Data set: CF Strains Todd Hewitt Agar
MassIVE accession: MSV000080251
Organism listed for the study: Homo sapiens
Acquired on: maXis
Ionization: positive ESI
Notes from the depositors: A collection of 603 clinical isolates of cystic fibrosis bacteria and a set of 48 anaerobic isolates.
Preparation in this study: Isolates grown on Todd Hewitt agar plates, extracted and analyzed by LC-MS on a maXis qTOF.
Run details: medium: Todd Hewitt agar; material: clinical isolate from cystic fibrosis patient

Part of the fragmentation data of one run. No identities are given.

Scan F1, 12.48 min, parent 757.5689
ProductMz  Relative [%]
130.1646  11
141.9861  11
149.0576  13
162.9944  11
163.0553  12
176.0657  11
193.0427  11
216.9195  22
226.9518  43
278.9642  14
281.0517  15
286.9089  12
294.9550  11
299.0612  18
299.1280  11
300.8289  13
408.3038  11
420.8797  18
428.9770  11
454.9860  11
492.0555  11
543.3734  11
571.2427  11
642.4298  15
645.4344  17
676.8390  12
691.5115  16
757.5673  100

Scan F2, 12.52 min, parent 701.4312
ProductMz  Relative [%]
87.0429  14
132.9827  21
135.0700  12
158.9692  13
176.0627  13
184.8938  10
206.8991  13
208.8883  13
216.9244  13
226.9502  100
242.8454  11
259.0231  13
259.1671  13
305.1778  13
317.9212  10
328.1142  13
341.2312  13
371.0723  12
372.1579  10
372.2489  13
432.4580  11
520.3674  13
605.3950  11
645.3613  16
646.3543  10
698.4366  20
698.9415  16
701.4277  38

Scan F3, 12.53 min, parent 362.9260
ProductMz  Relative [%]
90.9755  100
158.9616  16
158.9962  18
162.0539  12
179.9749  13
180.9550  13
191.2099  15
226.9515  5
228.9246  14
254.9886  13

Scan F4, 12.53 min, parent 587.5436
ProductMz  Relative [%]
91.9777  12
110.0597  10
114.9619  14
134.9985  10
153.8226  10
158.9636  13
162.0488  14
176.9924  13
199.1301  17
204.0638  9
207.0908  10
210.9621  12
216.9229  10
218.9330  11
219.2243  10
222.9753  12
226.9536  13
247.0831  10
283.0525  13
315.2155  12
353.8010  12
389.1515  9
456.1901  10
463.2057  14
548.6724  10
566.3771  10
585.5142  12
587.5441  100

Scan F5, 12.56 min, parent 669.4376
ProductMz  Relative [%]
87.0408  8
90.9752  8
176.0784  7
193.0476  9
200.9534  10
214.0075  11
216.9236  7
226.9532  34
270.9746  7
343.2242  7
378.0434  10
381.2544  8
402.1440  8
410.3337  8
415.0424  7
423.2554  8
429.8532  7
430.9461  8
439.1183  7
470.1579  9
573.3287  7
605.3947  7
631.4907  7
640.9022  8
666.7793  9
667.4794  8
667.5182  10
669.4357  100

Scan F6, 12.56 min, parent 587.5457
ProductMz  Relative [%]
51.9559  10
82.9452  9
120.9877  10
148.0274  9
158.9660  10
177.0720  12
200.9546  12
201.1153  8
216.9220  11
216.9723  9
218.9212  10
248.8892  12
288.1553  8
298.0245  13
299.2956  10
310.3075  10
344.2046  13
347.1873  9
415.3219  9
423.2104  11
489.4646  10
531.4408  11
544.3553  9
547.0135  10
547.3968  8
584.3768  11
585.5411  8
587.5488  100

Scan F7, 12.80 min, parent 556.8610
ProductMz  Relative [%]
90.9738  24
123.1137  28
158.9637  88
162.0527  22
216.9241  62
218.9236  31
226.9475  100
226.9727  28
230.0058  24
262.9187  22
270.9800  25
272.9601  26
277.2266  29
284.9118  45
290.9803  23
297.0236  21
314.1852  23
351.0097  21
352.8875  28
364.9747  21
368.1451  21
418.9522  28
519.4299  25
553.4277  40
553.8402  26
554.3755  36
554.5039  31
554.8847  23

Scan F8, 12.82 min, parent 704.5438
ProductMz  Relative [%]
121.1016  17
158.9637  29
176.0628  18
203.1250  18
226.9534  100
227.9573  16
233.1853  23
234.0756  17
245.1248  20
263.1271  24
272.9700  16
276.1621  17
286.1526  28
304.1560  22
314.2106  19
321.9073  17
322.1591  35
323.1644  18
324.1619  19
350.1575  18
379.2818  17
434.2855  35
435.2970  32
443.8640  16
462.2756  39
466.7509  19
467.2063  16
547.4095  19

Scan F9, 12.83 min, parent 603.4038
ProductMz  Relative [%]
130.1599  15
162.0488  10
162.1324  10
202.8814  13
210.0883  15
216.9199  10
226.9499  25
237.1116  12
252.9612  10
286.9893  12
287.1274  10
317.0112  10
329.2498  15
397.1215  15
399.3947  10
441.0414  13
475.2847  12
505.5023  10
537.2315  10
537.3950  100
545.6270  12
557.4008  11
569.3951  12
571.5317  13
583.8732  10
600.5417  10
601.4255  11
603.4093  37

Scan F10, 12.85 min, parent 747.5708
ProductMz  Relative [%]
117.0903  10
129.0575  10
133.1018  9
157.1166  7
164.0107  8
216.9723  7
225.0698  9
226.9531  9
233.7591  10
247.2048  8
311.0012  9
312.0292  9
447.9141  10
521.3384  7
523.3057  8
525.0306  8
537.3966  9
571.5165  8
576.5079  7
635.4460  8
636.4560  10
664.4611  8
677.3956  11
682.3717  8
683.3275  10
728.4210  7
745.5632  21
747.5709  100

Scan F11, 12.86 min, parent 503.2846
ProductMz  Relative [%]
71.0087  6
125.1248  14
138.8952  13
162.9989  12
167.0649  10
175.0331  13
196.9817  7
231.0563  10
252.8760  11
278.9772  10
322.9391  16
326.8879  14
371.1534  8
390.8519  11
399.2278  9
437.2882  14
454.4218  10
457.2733  37
458.2824  22
459.2358  7
461.3940  8
494.1431  8
500.2557  13
500.5225  7
501.3210  12
501.4435  9
501.5380  15
503.2809  100

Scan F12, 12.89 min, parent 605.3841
ProductMz  Relative [%]
140.9976  12
144.9983  16
175.0331  11
201.9822  12
216.9318  11
233.1461  15
264.0161  15
283.2635  17
336.9269  12
354.7930  11
367.3068  13
369.2104  12
375.0893  12
432.9508  12
535.1283  17
536.8633  11
537.3906  100
538.4023  45
538.4767  12
539.3948  31
547.3329  13
564.4114  12
565.5077  13
596.7743  11
602.2159  11
602.4608  14
603.4064  57
603.4772  15

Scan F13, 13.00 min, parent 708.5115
ProductMz  Relative [%]
200.9611  6
226.9570  11
309.1324  5
312.0333  5
317.9286  5
426.2838  6
439.2008  10
466.2873  5
472.5108  5
473.3019  5
495.2626  61
496.2664  12
497.2758  6
536.5959  5
551.3276  69
552.3291  44
553.3180  5
607.3888  100
607.4663  5
608.3926  40
609.3910  7
663.4531  78
663.5364  6
664.4553  45
664.5471  6
665.4637  7
705.4364  5
705.5338  5

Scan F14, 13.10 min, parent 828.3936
ProductMz  Relative [%]
120.0649  11
124.0641  9
128.9149  8
142.8475  8
163.8083  9
165.0216  11
166.0668  100
167.0677  9
167.0877  17
168.0822  10
168.1180  10
170.1058  8
171.0742  10
216.8863  12
226.9167  13
239.1363  14
278.9833  9
422.8037  12
429.1050  8
553.2394  8
609.2739  8
685.3170  8
686.3165  17
687.2977  8
688.3099  14
691.9045  8
762.3738  8
765.4614  8

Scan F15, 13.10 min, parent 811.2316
ProductMz  Relative [%]
117.0780  9
145.0942  10
146.0511  13
147.0835  11
148.0618  12
149.0572  11
152.0943  15
158.9376  8
203.0932  16
218.8790  8
226.9091  9
276.8922  8
312.0789  8
319.1591  9
338.9268  12
437.8537  13
544.9022  8
551.2216  8
608.2783  10
657.0261  10
685.1917  12
685.2405  8
685.3086  100
686.3135  56
686.3805  8
687.3207  8
766.9249  10
809.4841  9

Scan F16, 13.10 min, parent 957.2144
ProductMz  Relative [%]
90.9608  15
94.9821  13
158.9326  20
184.8525  8
200.0913  11
226.9104  100
227.9295  10
232.0339  6
252.8262  13
258.9384  6
290.8805  8
294.8882  16
294.9936  6
299.0865  6
336.8697  7
493.0382  10
556.8500  6
590.2504  8
591.2747  5
598.7707  7
642.6357  6
685.3072  16
686.3065  8
687.2902  8
687.3319  5
748.9594  8
953.4981  7
954.2471  7

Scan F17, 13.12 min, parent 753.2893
ProductMz  Relative [%]
88.0914  8
216.8968  10
218.8824  8
226.9103  11
226.9365  6
240.9692  7
243.9094  7
352.7146  6
354.8251  10
495.1762  16
496.1734  7
521.6232  6
533.2594  6
552.2238  6
588.4854  6
606.6677  7
607.2833  19
608.2733  21
663.3364  16
664.3383  8
685.3116  100
686.3144  41
686.4841  7
686.5457  6
687.3233  19
689.0384  6
689.4313  7
708.8126  7

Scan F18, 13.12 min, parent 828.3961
ProductMz  Relative [%]
73.0133  12
98.0107  12
124.0655  22
129.9894  11
146.9802  12
161.9871  10
162.0782  13
163.0007  12
163.0717  13
164.0785  14
166.0671  100
167.0681  23
169.0630  15
200.0804  14
226.9109  17
287.1403  11
294.9362  11
352.7221  13
352.8304  13
354.8266  10
420.8111  15
537.3064  13
556.6542  10
607.2945  18
663.3225  15
685.3142  27
686.2549  11
686.3157  35

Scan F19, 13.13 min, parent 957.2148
ProductMz  Relative [%]
90.9610  21
158.9361  30
200.0889  11
226.9113  100
226.9418  8
227.9077  12
290.0714  8
290.1256  12
291.8889  8
294.8841  37
294.9498  11
303.8405  9
311.8724  8
340.9982  9
430.8370  10
443.9525  11
446.7294  9
447.9444  9
479.7738  9
548.5471  8
656.7778  11
683.6019  8
685.1567  13
685.3134  37
686.3331  8
750.6536  11
846.6575  9
937.4743  12

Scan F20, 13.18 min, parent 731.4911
ProductMz  Relative [%]
86.0979  3
126.1208  4
184.0705  5
226.9538  10
267.9649  3
320.8649  4
321.8593  3
324.8854  4
564.1988  3
589.5156  4
651.9520  3
685.4350  13
686.1832  3
686.4385  100
687.2631  3
687.4435  89
687.5408  6
688.4446  20
689.4437  5
727.9642  3
729.0128  3

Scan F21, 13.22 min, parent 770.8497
ProductMz  Relative [%]
106.0877  4
110.0712  7
111.0901  4
158.9667  5
216.9223  3
226.9504  100
226.9875  4
227.9541  3
294.9390  9
362.9244  18
363.9320  6
420.8829  4
430.9123  22
431.9220  3
438.9101  4
445.2717  4
492.2614  3
498.9031  7
589.4384  4
641.2646  3
685.4290  5
701.4048  3
702.8664  4

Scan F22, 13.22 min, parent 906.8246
ProductMz  Relative [%]
90.9794  14
158.9651  13
164.0132  14
185.0829  14
207.0305  13
226.9530  37
240.2131  15
242.1364  13
242.2841  100
243.1242  13
243.2861  49
247.1641  51
253.0399  13
362.9250  81
430.1170  13
430.9103  54
431.9206  13
439.8704  14
498.8998  26
551.3293  19
566.8871  18
569.8782  13
607.3904  14
631.8904  13
663.4517  37
664.4536  39
703.8972  12
902.5554  18
